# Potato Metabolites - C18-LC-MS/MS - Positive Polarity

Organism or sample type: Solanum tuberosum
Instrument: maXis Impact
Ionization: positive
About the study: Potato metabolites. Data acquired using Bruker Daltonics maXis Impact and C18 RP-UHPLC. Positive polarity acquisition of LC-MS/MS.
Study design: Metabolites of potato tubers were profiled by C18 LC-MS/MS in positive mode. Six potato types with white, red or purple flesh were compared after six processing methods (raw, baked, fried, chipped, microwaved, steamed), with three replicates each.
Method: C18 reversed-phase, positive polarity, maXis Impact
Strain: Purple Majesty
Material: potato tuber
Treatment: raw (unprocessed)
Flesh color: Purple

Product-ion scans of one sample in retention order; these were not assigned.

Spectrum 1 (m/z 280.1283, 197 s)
#MZ	Int.
96.0452	11
121.0380	7
123.0492	8
123.0747	11
126.9648	9
127.0522	8
129.1044	9
132.9576	8
147.0890	11
149.0326	34
150.0578	7
155.0034	7
165.0814	7
166.0610	100
166.1176	12
168.0707	9
179.0239	7
183.0562	7
184.9300	7
193.9163	8
194.9837	7
197.8651	7
205.1042	10
216.9776	9
219.0209	10
220.0904	7
263.0600	7
280.1323	11

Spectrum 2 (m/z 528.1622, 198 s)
#MZ	Int.
81.9989	15
131.0000	9
146.0587	13
147.0817	8
154.9960	9
160.1021	10
164.9920	13
165.9972	16
188.0710	100
189.0749	12
195.0143	8
206.0915	10
222.1186	9
240.0079	9
245.1150	10
258.1193	11
258.9835	9
262.0322	9
301.2083	10
305.0301	10
321.2098	9
332.0220	10
342.9248	9
376.3158	11
389.0500	9
395.0933	10
432.0834	9
434.0902	9

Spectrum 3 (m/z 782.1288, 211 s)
#MZ	Int.
144.0806	100
145.0836	9
161.1070	17
162.1113	3
622.0267	26
623.0350	4

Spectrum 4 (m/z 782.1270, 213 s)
#MZ	Int.
144.0805	100
145.0834	13
161.1070	20
622.0273	20
623.0298	3

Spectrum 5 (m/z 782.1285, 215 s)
#MZ	Int.
144.0806	100
145.0834	13
161.1070	16
622.0273	20
623.0302	4

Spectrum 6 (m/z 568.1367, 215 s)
#MZ	Int.
84.0790	6
130.0508	14
131.0429	13
136.0381	8
140.0171	9
142.0363	8
160.0030	8
167.0367	6
170.0280	12
171.0301	7
177.0325	100
178.0349	8
179.0267	8
185.0385	9
189.0142	6
211.0764	8
215.0453	8
231.0428	73
232.0464	9
235.0217	21
243.0400	55
244.0485	8
245.0565	23
271.0198	10
421.0859	12
475.0964	15
476.1018	7
550.1215	8

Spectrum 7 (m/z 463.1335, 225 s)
#MZ	Int.
93.0466	31
100.9706	31
102.0592	42
104.0567	36
110.0683	42
112.0879	31
128.0696	54
163.0374	34
178.0118	34
183.1471	37
197.0996	30
198.0499	36
204.1031	38
212.1054	41
231.1306	31
239.1117	56
243.0756	31
250.0890	30
251.1391	31
253.0607	100
254.0617	58
267.1132	37
271.0716	59
283.0672	30
287.0544	30
319.1358	30
419.1910	44
421.6972	36

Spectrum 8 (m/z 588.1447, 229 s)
#MZ	Int.
98.0667	12
111.0462	24
116.0676	9
123.0589	10
136.0606	100
137.0581	10
152.0626	15
179.1118	9
181.0499	9
190.1197	9
242.1166	9
250.0960	10
268.0746	9
274.0304	10
289.0952	11
290.1011	9
308.1113	9
323.1157	11
334.0858	14
339.1027	9
351.1039	15
351.3491	10
352.1056	9
360.0715	9
369.1195	22
396.1178	9
526.1536	12
558.0126	11

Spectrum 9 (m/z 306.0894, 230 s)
#MZ	Int.
50.9088	6
84.0466	6
94.0467	5
97.0351	5
98.9805	7
110.0365	5
110.0693	5
112.0505	15
112.0732	6
116.0711	5
119.0370	12
136.0616	100
137.0637	12
139.0371	8
142.0828	5
144.9555	5
148.0480	5
156.0648	5
156.1269	7
180.0861	9
182.1744	6
187.0769	5
209.1046	5
213.0447	5
213.0659	5
216.1059	5
295.1349	6
303.1891	5

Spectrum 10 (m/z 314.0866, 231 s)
#MZ	Int.
97.0296	7
109.0527	6
110.0348	5
110.0690	4
134.0482	3
135.0299	44
135.0777	4
136.0613	85
137.0645	6
149.0658	3
152.0563	100
153.0394	10
153.0580	12
190.1175	5
202.0744	3
236.1285	4
266.1892	4

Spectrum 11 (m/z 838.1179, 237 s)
#MZ	Int.
144.0803	15
217.0968	31
218.0987	5
622.0275	100
623.0299	19

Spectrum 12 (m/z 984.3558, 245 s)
#MZ	Int.
81.0439	5
107.0503	5
125.0613	5
142.0868	29
143.0752	6
143.0919	7
145.0251	8
147.0442	9
160.0955	72
163.0447	5
169.0779	5
177.0548	100
178.0592	16
195.0589	6
265.1394	6
276.0650	5
282.1705	5
307.0817	7
321.0873	6
322.1492	16
325.1132	8
339.1059	28
340.1097	7
451.1800	5
634.1245	5
635.8381	5
663.1954	5
984.3600	29

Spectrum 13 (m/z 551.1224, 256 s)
#MZ	Int.
96.0471	5
117.0313	9
129.1006	8
135.0435	20
145.0274	19
147.0435	6
163.0383	100
164.0421	12
185.0136	8
189.0030	6
201.1229	5
213.0084	6
218.9995	9
231.0147	8
231.0583	6
267.0349	5
273.0233	7
283.1231	6
323.0353	5
341.0525	8
374.0786	5
375.0314	5
387.0618	9
393.0459	11
394.0498	5
411.0579	23
429.0678	20
430.0716	6

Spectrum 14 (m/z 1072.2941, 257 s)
#MZ	Int.
111.0449	4
147.0437	45
148.0479	4
167.0337	100
168.0371	16
169.0477	9
185.0435	8
209.0441	6
213.0923	5
214.0524	5
232.0629	7
235.0584	5
258.0423	27
259.0513	7
275.0905	7
284.0770	6
293.1019	62
294.1069	9
311.0728	4
317.0630	10
329.0847	16
335.0748	15
336.0797	4
414.1213	5
420.0962	10
459.1259	24
460.1331	5
479.1169	4

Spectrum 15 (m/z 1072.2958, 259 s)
#MZ	Int.
111.0431	11
147.0433	75
148.0463	8
151.0388	16
165.0537	13
167.0326	100
169.0524	11
185.0468	13
213.0876	9
231.1035	7
232.0633	14
250.0736	8
257.0800	15
258.0402	25
259.0513	8
275.0956	9
284.0766	8
293.0988	94
294.1020	16
317.0642	30
329.0836	7
335.0759	47
336.0772	16
414.1195	22
459.1228	24
497.1275	10
1054.2710	9
1072.2996	7

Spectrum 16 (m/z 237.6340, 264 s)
#MZ	Int.
108.0702	6
112.1132	14
117.0379	10
118.0359	6
123.0436	100
123.0661	7
124.0456	9
129.1370	14
137.0577	16
138.0632	8
143.0015	7
143.9756	10
148.1157	9
155.1149	7
157.0126	11
157.9658	6
161.0647	6
161.1101	7
161.9390	7
163.0390	9
164.0484	7
165.0528	7
171.0460	8
186.9419	7
193.0231	7
193.0535	14
207.0424	8
222.1126	12

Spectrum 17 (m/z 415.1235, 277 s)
#MZ	Int.
84.0821	10
95.0152	4
110.0727	6
110.1011	5
112.0437	5
112.0879	4
113.0236	4
119.0480	13
120.0785	10
121.0599	4
136.0731	8
140.0682	4
141.0192	5
147.0446	100
148.0474	23
156.0747	4
171.1229	6
173.1298	10
183.0852	4
207.0623	5
208.1280	5
216.1216	6
285.1239	4
296.0783	4
321.0851	5
326.1930	4
362.8120	4
372.2921	5

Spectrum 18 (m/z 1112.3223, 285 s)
#MZ	Int.
139.0371	6
147.0435	42
148.0464	5
257.0789	12
293.1023	36
294.1048	5
317.0633	7
330.0951	26
331.0954	6
358.0917	18
359.0966	7
433.0868	5
478.1102	5
496.1237	100
497.1254	42
498.1331	9
606.1625	6
658.1738	52
659.1815	21
660.1748	6
724.2063	5
788.2101	4
820.2283	11
821.2390	7
950.2666	32
951.2738	12
952.2690	6
1112.3218	32

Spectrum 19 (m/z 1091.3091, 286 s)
#MZ	Int.
147.0428	12
169.0474	3
293.1002	11
294.1065	3
298.1389	5
317.0648	100
318.0679	17
369.1732	3
479.1162	36
480.1229	10
526.2830	4
641.1718	7
642.1763	5
771.2071	34
772.2148	11
933.2634	36
934.2692	20
935.2665	7
1021.4523	3

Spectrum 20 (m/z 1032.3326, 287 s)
#MZ	Int.
147.0437	18
148.0466	3
249.0390	20
293.1006	18
333.0607	6
411.0898	6
416.1308	9
495.1104	11
496.1148	4
578.1855	100
579.1880	30
580.1914	5
740.2392	9
741.2382	4
870.2791	25
871.2836	14
872.2834	5
1032.3365	10

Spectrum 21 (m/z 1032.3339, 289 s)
#MZ	Int.
84.0825	3
145.0499	4
147.0430	29
194.0809	4
207.0638	5
249.0397	23
257.0822	3
275.0885	4
293.1018	32
294.1031	9
317.0625	4
333.0570	13
334.0556	3
399.0759	4
411.0944	8
416.1309	12
495.1099	22
496.1147	4
560.1714	3
578.1872	100
579.1933	31
580.1892	9
670.2147	5
740.2449	10
870.2798	38
871.2846	15
872.2829	8
1032.3385	10

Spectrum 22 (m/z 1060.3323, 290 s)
#MZ	Int.
83.0502	13
129.0796	11
147.0435	59
163.0370	15
169.0510	11
219.0621	12
293.1001	40
294.1041	13
303.0468	11
317.0685	50
318.0911	17
339.0817	11
426.1177	56
427.1167	15
428.1248	15
442.1506	11
444.1289	100
445.1302	39
479.1146	31
588.1686	29
606.1808	24
768.2434	17
771.2097	33
898.2905	58
899.2933	13
900.2829	11
933.2616	19
1060.3474	33

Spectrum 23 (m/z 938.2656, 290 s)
#MZ	Int.
107.0473	10
119.0471	7
147.0432	47
153.0171	7
163.0415	6
186.1115	7
187.0771	7
195.0274	18
196.0320	12
215.1365	6
293.1013	36
301.0711	7
303.0478	31
317.0655	100
318.0681	81
319.0701	33
321.0577	39
323.0812	10
479.1195	16
480.1227	15
481.1231	7
484.1523	6
645.7231	6
772.2115	11
773.2182	15
774.2176	8
934.2662	10
935.2752	13

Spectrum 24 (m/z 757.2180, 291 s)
#MZ	Int.
84.0808	13
86.1002	12
112.0859	11
117.1110	11
136.0780	12
147.0443	31
147.0819	11
165.0560	11
213.0844	14
217.1302	12
243.1442	13
249.0351	16
263.1021	12
271.1711	12
287.0532	100
288.0648	34
299.1307	18
317.0659	20
330.1663	13
397.2331	11
413.0706	16
437.1990	13
614.1071	12
622.0351	12
623.0272	15
751.1042	14
754.4140	16
755.3841	15

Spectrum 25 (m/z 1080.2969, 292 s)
#MZ	Int.
147.0436	26
177.0504	5
293.0998	23
294.1062	7
317.0649	26
331.0838	5
335.0699	5
339.0770	6
380.0695	9
422.0859	7
446.0866	9
448.0993	8
464.0950	91
465.1013	28
479.1169	8
626.1494	36
627.1530	16
771.2112	10
772.2075	7
788.2078	7
789.2017	7
918.2405	36
919.2500	15
920.2470	5
933.2603	8
934.2596	9
935.2612	5
1080.2938	100

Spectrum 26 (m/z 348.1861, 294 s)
#MZ	Int.
103.0539	3
112.1124	10
122.0683	4
123.0439	100
124.0490	6
136.0732	6
137.0595	6
138.0634	3
153.0206	3
159.0947	3
164.0675	4
165.0550	17
165.0890	6
166.0581	5
167.1115	4
192.0766	3
194.0962	4
221.1276	6
222.1120	77
223.1169	11
293.1860	17
294.1879	4

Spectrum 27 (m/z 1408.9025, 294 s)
#MZ	Int.
317.0656	100
318.0681	19
319.0715	4
479.1168	30
480.1202	7
771.2109	31
772.2139	14
773.2163	5
933.2643	65
934.2668	31
935.2682	10

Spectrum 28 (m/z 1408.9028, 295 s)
#MZ	Int.
317.0660	100
318.0685	17
319.0702	3
479.1175	31
480.1208	7
771.2112	31
772.2144	14
773.2181	5
933.2644	53
934.2673	28
935.2687	10

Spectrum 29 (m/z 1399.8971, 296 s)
#MZ	Int.
147.0408	4
317.0647	100
318.0695	16
319.0708	5
429.0903	3
479.1165	45
480.1217	14
481.1250	4
771.2092	36
772.2151	23
773.2186	7
933.2650	61
933.3728	3
934.2709	38
935.2754	12
936.2664	3

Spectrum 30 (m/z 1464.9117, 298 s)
#MZ	Int.
147.0431	7
161.1025	3
293.1015	9
294.0989	3
317.0646	100
318.0684	16
319.0874	3
335.0738	10
447.0857	3
479.1189	27
480.1207	5
481.1228	3
535.0584	4
771.2147	33
772.2203	14
773.2084	5
827.1680	4
933.2613	44
934.2656	21
935.2697	10
963.2833	3
963.3558	3
964.2877	7
965.2842	4

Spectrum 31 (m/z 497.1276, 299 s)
#MZ	Int.
84.9582	21
107.0556	19
119.0514	64
129.1003	37
147.0456	65
148.0428	21
149.0998	18
154.0618	18
155.0406	17
167.0008	27
167.0335	97
168.0362	25
185.0158	19
187.0017	17
203.0194	17
204.9812	16
205.0212	19
209.0597	27
277.0378	17
278.1105	17
279.1327	17
301.0331	16
317.0680	100
318.0606	17
331.0314	18
373.0192	34
391.0317	77
409.0477	25

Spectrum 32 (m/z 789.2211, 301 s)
#MZ	Int.
87.0993	10
107.0515	9
126.0524	9
129.1034	12
130.0518	9
138.0565	11
147.0436	85
148.0498	14
155.0802	9
167.0322	14
170.0948	9
187.1105	11
209.0423	41
210.0464	10
213.0848	14
217.0480	12
257.0836	11
293.1019	45
294.1046	17
317.0660	100
318.0685	15
332.0843	8
335.0723	33
414.1339	9
422.1926	10
464.7599	8
490.1346	12
493.1138	11

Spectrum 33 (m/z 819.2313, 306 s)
#MZ	Int.
129.1022	13
131.0521	13
147.0431	100
154.0543	14
155.1446	12
161.1429	14
169.0986	12
231.1031	14
231.7540	11
249.0382	83
250.0427	35
275.0884	17
293.1010	59
294.0999	15
315.0746	12
317.0628	22
331.0770	18
333.0664	12
355.1346	14
411.0897	36
477.2477	14
502.1319	19
605.2203	22
606.3706	12
622.0308	14
706.3442	13
817.3442	13
817.3840	13

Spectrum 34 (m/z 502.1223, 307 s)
#MZ	Int.
83.0484	17
84.0826	28
86.0946	20
87.0455	18
95.0482	17
97.0338	17
129.1018	20
130.0516	22
147.0436	100
156.0772	23
163.0466	20
167.0047	19
177.0302	23
181.0489	37
185.0060	17
189.0101	19
203.0292	25
203.1017	18
235.0216	22
245.0103	16
308.1706	16
323.0049	25
331.0777	68
369.0345	21
387.0445	21
405.0567	30
423.0527	22
465.0612	17

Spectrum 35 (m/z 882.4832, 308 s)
#MZ	Int.
136.0755	1
146.0636	1
147.0445	2
147.0842	1
157.0799	1
177.0547	1
190.0210	1
197.0606	1
215.0695	1
265.0724	1
270.1766	1
271.0591	1
293.1000	1
293.1877	1
299.1667	1
312.1236	1
477.1828	1
540.4592	1
543.6904	1
737.0243	1
756.8367	1
767.3788	1
812.7295	1
848.6012	1
867.4807	1
873.7667	1
876.9552	1
882.4824	100

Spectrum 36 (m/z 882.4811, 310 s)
#MZ	Int.
85.0297	5
97.0299	4
112.0501	4
136.0733	5
141.1057	7
147.0453	11
169.0521	5
173.0877	5
229.1553	4
240.1305	4
249.0338	4
265.1023	4
268.1695	4
281.1228	4
293.1041	4
317.0681	4
326.1323	4
331.0810	4
344.1413	4
409.7475	4
411.2299	4
424.2789	4
454.1946	4
576.2609	4
742.9417	5
814.0170	4
876.8083	4
882.4821	100

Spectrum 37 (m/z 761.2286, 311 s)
#MZ	Int.
147.0449	100
148.0481	30
169.0489	8
173.0610	9
177.0534	7
182.0832	7
213.0940	9
223.0628	8
231.0990	12
247.0546	7
249.0386	88
250.0392	15
251.0964	7
287.0445	8
289.0732	8
293.0990	52
294.1032	10
307.0807	8
411.0890	17
412.0989	8
469.1335	9
470.1424	6
558.2565	7
570.2872	7
617.2349	7
622.0302	17
664.3196	7
703.2031	10

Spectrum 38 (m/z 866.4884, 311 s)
#MZ	Int.
147.0440	1
293.1073	1
866.4879	100

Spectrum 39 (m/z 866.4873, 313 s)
#MZ	Int.
129.0975	1
143.1168	1
147.0427	2
169.0943	1
169.1329	2
181.0558	1
195.1115	1
197.1277	4
201.0900	1
201.1194	1
215.1366	1
227.1036	2
240.1308	2
241.0834	1
259.0927	2
268.1653	2
293.0998	1
298.1396	2
338.1285	1
455.2180	2
468.2362	1
539.2660	1
641.2921	1
666.2989	1
730.3708	1
852.4047	1
864.4682	2
866.4877	100

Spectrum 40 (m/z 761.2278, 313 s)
#MZ	Int.
107.0460	5
111.0430	5
147.0438	100
148.0461	9
165.0556	3
213.0891	7
215.0663	3
249.0385	84
250.0409	15
251.0529	4
275.0900	6
293.1016	48
294.1057	11
307.0814	5
411.0903	17
412.0970	4
469.1331	5
622.0206	5
623.0251	4

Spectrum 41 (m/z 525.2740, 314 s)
#MZ	Int.
75.9290	13
84.0469	16
109.0630	17
110.0719	14
119.0485	36
136.0755	14
137.0617	46
147.0424	32
151.0742	42
161.0595	26
162.0686	24
173.0874	32
177.0529	26
179.0664	20
186.1217	23
187.0779	16
217.0842	42
218.0902	15
231.0745	14
249.0355	19
260.0816	14
293.0968	16
309.1137	100
317.0671	35
323.1245	14
341.1407	20
342.1411	17
491.9453	17

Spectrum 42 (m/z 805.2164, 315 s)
#MZ	Int.
86.0955	29
129.1005	32
147.0434	100
148.0527	14
163.0376	15
169.1341	15
173.0676	18
185.1654	17
217.0848	16
249.0431	16
274.1257	21
275.0929	16
293.0996	42
317.0649	52
318.0645	29
327.1226	16
339.2208	22
383.1739	14
397.2117	16
410.7459	19
427.2448	14
458.2468	15
458.2749	20
542.1335	14
584.8071	18
598.3358	18
783.4482	15
800.1602	16

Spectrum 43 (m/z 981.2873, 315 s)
#MZ	Int.
111.0444	5
119.0500	4
147.0435	89
148.0470	10
169.0485	5
213.0897	6
249.0386	100
250.0432	14
257.0814	6
275.0909	10
293.1016	75
294.1030	14
331.0799	3
347.0736	3
411.0911	55
412.0945	12
527.1378	7
703.1807	5

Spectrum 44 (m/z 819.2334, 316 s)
#MZ	Int.
111.0447	4
147.0440	100
148.0473	13
169.0503	4
213.0900	6
249.0388	91
250.0421	13
275.0905	6
293.1011	53
294.1046	8
411.0913	23
412.0938	4

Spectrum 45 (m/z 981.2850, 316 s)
#MZ	Int.
147.0435	84
148.0477	7
169.0477	6
181.0524	5
213.0890	13
214.0937	3
231.1019	4
249.0385	100
250.0415	13
251.0449	4
257.0809	6
275.0901	16
293.1013	87
294.1046	10
333.0512	5
365.0828	7
411.0904	49
412.0916	9
413.0884	3
495.1189	4
527.1351	6
703.1880	6

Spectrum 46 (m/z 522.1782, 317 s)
#MZ	Int.
91.0536	6
103.0506	6
109.0635	11
119.0486	38
123.0804	6
129.1016	6
133.0656	8
137.0593	21
147.0442	34
151.0754	37
152.0759	10
161.0583	18
162.0667	9
179.0693	19
193.0322	13
217.0854	29
231.0815	9
265.0827	7
279.1007	11
281.1150	8
291.0978	17
292.1073	7
308.1048	6
309.1110	100
310.1159	20
311.1226	6
317.0642	8
341.1379	19

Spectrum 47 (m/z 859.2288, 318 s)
#MZ	Int.
86.1002	5
101.0725	5
119.0486	8
129.1022	5
147.0437	100
147.0914	5
148.0484	15
165.0584	6
177.0591	6
185.0919	6
187.0752	9
213.0899	6
227.1069	7
231.0991	9
240.1371	6
249.0355	20
293.1033	26
323.0692	5
383.0423	14
399.0724	6
401.0940	6
403.0968	5
647.1014	20
668.3365	5
694.3305	5
695.3588	5
809.1575	12
810.1689	7

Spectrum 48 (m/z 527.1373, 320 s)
#MZ	Int.
82.0277	13
84.0826	12
95.0889	11
107.0494	10
110.0684	12
112.0866	10
120.0774	10
129.1056	10
130.1063	21
133.0609	12
141.9525	14
147.0466	16
157.1362	12
177.0516	10
213.1812	11
234.0019	16
249.0394	100
250.0440	19
291.0501	10
309.0916	10
317.0641	15
326.1860	10
337.2745	13
344.1891	12
372.1964	10
391.1316	11
441.0881	11
481.7586	10

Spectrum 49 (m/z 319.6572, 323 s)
#MZ	Int.
84.0834	4
100.0747	5
112.1092	4
123.0440	100
124.0467	6
163.0749	8
165.0542	17
221.1276	5
222.1117	30
223.1149	8
236.1252	6
265.1555	5
293.1845	4

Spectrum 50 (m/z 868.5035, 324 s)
#MZ	Int.
866.4869	100
868.5009	73

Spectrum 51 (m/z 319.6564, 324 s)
#MZ	Int.
91.0551	12
97.0671	14
101.1145	10
105.0306	9
109.0688	14
112.1069	9
119.0493	15
121.0993	19
123.0428	100
123.0943	10
124.0494	16
136.0811	12
137.0640	10
163.0745	15
165.0533	26
177.0475	12
204.1345	11
222.1142	33
223.1187	29
234.9859	11
236.1268	22
243.1339	9
252.9965	9
266.0614	12
277.0008	10
292.0823	9
293.1774	15
311.2079	9
